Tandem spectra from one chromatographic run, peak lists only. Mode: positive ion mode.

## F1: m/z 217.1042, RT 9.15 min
217.1041 <100>  133.9286 <26>  135.9264 <21>  161.0523 <10>  174.9547 <9>  151.9409 <9>
84.9587 <8>  98.9924 <7>  194.9787 <7>  141.0744 <6>

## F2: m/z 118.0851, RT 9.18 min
118.0856 <100>  77.9326 <7>

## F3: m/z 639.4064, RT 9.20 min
639.4049 <100>  184.0705 <9>  553.3124 <7>  554.3099 <6>  288.6875 <4>  253.0271 <3>
119.9655 <3>  501.9230 <3>  186.0850 <3>  176.0980 <3>

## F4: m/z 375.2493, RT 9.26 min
375.2487 <100>  179.0037 <8>  313.9143 <7>  355.8480 <7>  117.9973 <7>  353.6891 <7>
348.8335 <6>  156.9544 <6>  290.8224 <6>  133.0867 <6>

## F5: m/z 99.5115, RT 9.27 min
88.0029 <100>  87.0022 <50>  96.0071 <41>  97.0066 <39>  97.9998 <24>  77.9986 <24>

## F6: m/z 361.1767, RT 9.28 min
361.1798 <100>  129.1037 <12>  341.2079 <12>  256.8202 <12>  336.2106 <12>  277.1290 <11>
340.1897 <11>  311.1032 <10>  98.9834 <10>  257.1411 <10>

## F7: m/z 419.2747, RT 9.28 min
419.2791 <100>  400.2638 <11>  417.2588 <8>  345.0004 <7>  124.0412 <7>  339.2247 <7>
113.0955 <6>  195.0340 <6>  399.7709 <6>  403.2738 <6>

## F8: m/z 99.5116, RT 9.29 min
88.0063 <100>  87.0018 <83>  97.0086 <27>  98.0055 <27>  88.9988 <24>  89.9971 <23>
93.0002 <22>  83.9993 <21>  78.9981 <14>  96.0086 <13>

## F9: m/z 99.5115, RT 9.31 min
88.0038 <100>  97.0058 <52>  89.0042 <51>  77.9931 <46>  79.0162 <44>  91.0066 <44>
92.9439 <25>  87.0065 <21>  74.9373 <14>

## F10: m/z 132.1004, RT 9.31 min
132.1007 <100>  86.0936 <66>  121.9654 <18>  88.0028 <16>  111.0190 <16>  109.0157 <15>
112.0162 <15>  100.0167 <13>  97.0079 <12>  120.9593 <11>

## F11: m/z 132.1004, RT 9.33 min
132.1015 <100>  86.0961 <97>  86.0797 <18>  111.0186 <17>  110.0184 <12>  109.0204 <11>
121.9642 <8>  113.9631 <7>  89.0012 <5>

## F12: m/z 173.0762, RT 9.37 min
173.0759 <100>  131.9275 <30>  131.0336 <20>  152.0337 <15>  132.9551 <12>  154.9030 <12>
161.9382 <11>  110.9131 <10>  133.9319 <10>  128.0283 <9>

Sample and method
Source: Mus musculus
Mass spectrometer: Bruker impact HD (Q-TOF)
Study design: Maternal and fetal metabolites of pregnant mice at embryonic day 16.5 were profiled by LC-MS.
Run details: time: embryonic day 16.5
Dataset: Maternal and fetal metabolites GF/SPF E16.5 (mouse)
